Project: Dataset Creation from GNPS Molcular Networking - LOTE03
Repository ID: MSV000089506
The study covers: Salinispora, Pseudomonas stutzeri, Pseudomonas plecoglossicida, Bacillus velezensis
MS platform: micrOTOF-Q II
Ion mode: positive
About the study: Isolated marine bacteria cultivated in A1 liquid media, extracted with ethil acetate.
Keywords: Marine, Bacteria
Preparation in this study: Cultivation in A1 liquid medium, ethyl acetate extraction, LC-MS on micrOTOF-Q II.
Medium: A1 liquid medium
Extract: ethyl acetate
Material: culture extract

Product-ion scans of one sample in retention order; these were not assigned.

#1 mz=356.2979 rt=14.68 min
98.094:511 119.090:248 120.043:447 337.173:338 338.136:287 338.241:227 339.174:225 339.257:250 354.225:524 356.297:999

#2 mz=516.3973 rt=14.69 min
91.044:9 98.090:61 105.067:14 288.040:14 397.350:23 398.350:10 499.372:23 514.208:14 514.378:171 516.395:999

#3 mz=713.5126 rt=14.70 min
98.089:19 271.151:24 303.168:33 350.231:15 351.206:20 417.149:21 425.212:20 429.223:41 430.273:18 713.509:999

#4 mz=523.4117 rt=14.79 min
262.102:56 337.265:145 354.277:999 355.279:206 372.290:537 373.295:150 390.297:97 471.301:75 506.338:234 507.335:84

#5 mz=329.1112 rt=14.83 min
97.060:98 105.065:115 132.042:143 274.218:130 275.201:999 276.199:219 292.226:572 293.218:547 294.212:147 310.231:315

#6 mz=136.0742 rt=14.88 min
91.048:999 92.036:271 92.881:60 120.036:325

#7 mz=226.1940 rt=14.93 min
91.045:999 92.054:219 95.080:343 97.062:531 107.079:493 109.092:999 110.058:275 111.078:237 114.099:375 119.083:237

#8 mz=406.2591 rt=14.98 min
337.254:161 339.262:188 353.257:226 354.278:611 356.298:999 370.265:177 371.256:215 372.272:133 374.308:200 388.285:158

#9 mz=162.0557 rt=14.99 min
103.056:454 105.068:999 107.090:67 115.044:121 117.054:183 120.036:46

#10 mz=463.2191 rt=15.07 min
120.048:363 342.125:373 353.254:363 393.283:454 395.295:473 410.225:392 412.321:999 427.122:421 447.300:449 461.252:818

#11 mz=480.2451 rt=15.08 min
101.053:556 120.036:186 155.069:196 273.134:763 291.144:999 292.146:316 359.176:662 377.186:381 412.317:494 426.301:193

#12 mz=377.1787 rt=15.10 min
95.079:291 105.057:340 120.048:355 262.168:352 330.121:999 342.171:419 357.186:279 359.107:264 360.161:395 360.260:407

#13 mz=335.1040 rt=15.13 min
103.051:864 120.040:882 273.204:711 289.095:702 297.219:720 315.234:990 316.112:945 317.127:918 319.089:999 320.090:891

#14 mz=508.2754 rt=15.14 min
130.064:421 265.181:999 266.181:296 317.079:170 370.093:182 370.201:195 489.243:296 492.269:187 506.214:182 506.350:209

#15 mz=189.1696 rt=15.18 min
91.048:730 93.064:592 95.078:437 103.052:233 104.054:646 105.072:838 108.079:479 119.084:999 133.097:437 153.096:239

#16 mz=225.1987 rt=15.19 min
91.049:765 93.064:177 95.080:807 96.077:680 105.065:759 107.083:612 109.099:999 119.085:321 124.075:267 133.097:289

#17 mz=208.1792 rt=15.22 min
91.046:294 93.060:92 95.081:145 96.076:999 98.052:153 105.066:231 107.075:163 117.056:96 124.085:151 133.098:92

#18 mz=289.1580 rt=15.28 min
94.058:81 95.079:115 96.073:88 104.047:307 105.031:413 107.072:85 112.112:89 132.043:999 140.106:926 150.056:132

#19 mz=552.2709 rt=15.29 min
281.082:198 307.127:188 310.109:180 345.155:999 346.169:389 363.160:192 449.210:300 536.315:382 550.208:313 552.277:330

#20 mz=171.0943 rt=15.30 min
102.044:213 103.049:999 104.054:195 109.094:262 112.051:171 113.012:158 116.041:262 121.065:274 129.070:195 130.043:390

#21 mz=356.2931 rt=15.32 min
96.077:67 109.104:45 120.038:92 297.202:49 322.183:135 338.203:44 339.209:999 340.199:660 341.198:135 354.225:71

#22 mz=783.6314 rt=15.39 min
339.274:314 356.300:576 357.301:331 374.307:999 375.308:365 386.218:591 387.234:278 392.315:260 403.282:381 404.236:311

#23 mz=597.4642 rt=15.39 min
94.059:49 105.067:999 122.103:50 288.289:59 331.112:121 333.100:59 356.296:57 443.186:72 448.178:54 595.226:50

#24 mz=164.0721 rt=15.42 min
86.000:94 91.030:120 103.074:45 104.958:60 105.065:999 106.065:150 109.050:154 120.057:154 131.081:199 137.102:98

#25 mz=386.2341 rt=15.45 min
105.070:283 132.035:196 264.228:459 282.241:191 324.259:318 353.248:301 367.202:851 368.207:252 371.259:999 384.186:187

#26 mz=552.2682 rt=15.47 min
155.071:231 259.117:169 277.128:223 327.147:143 345.155:999 346.158:180 363.165:617 364.171:118 431.191:330 449.201:296

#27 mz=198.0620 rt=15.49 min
91.049:206 100.019:192 100.079:362 107.056:211 110.059:211 112.011:225 115.055:999 119.074:183 121.096:225 143.086:170

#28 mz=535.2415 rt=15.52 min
105.045:112 155.076:193 259.119:220 277.124:445 278.116:110 327.138:161 345.147:999 363.168:500 402.747:113 431.193:191

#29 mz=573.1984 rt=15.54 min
262.052:5 297.078:17 315.077:6 383.115:19 401.124:8 438.155:5 469.158:25 487.160:13 571.431:6 573.196:999

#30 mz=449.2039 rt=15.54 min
105.072:977 120.047:837 354.273:956 388.170:934 402.101:837 416.206:999 429.284:890 430.297:956 431.191:880 447.354:782
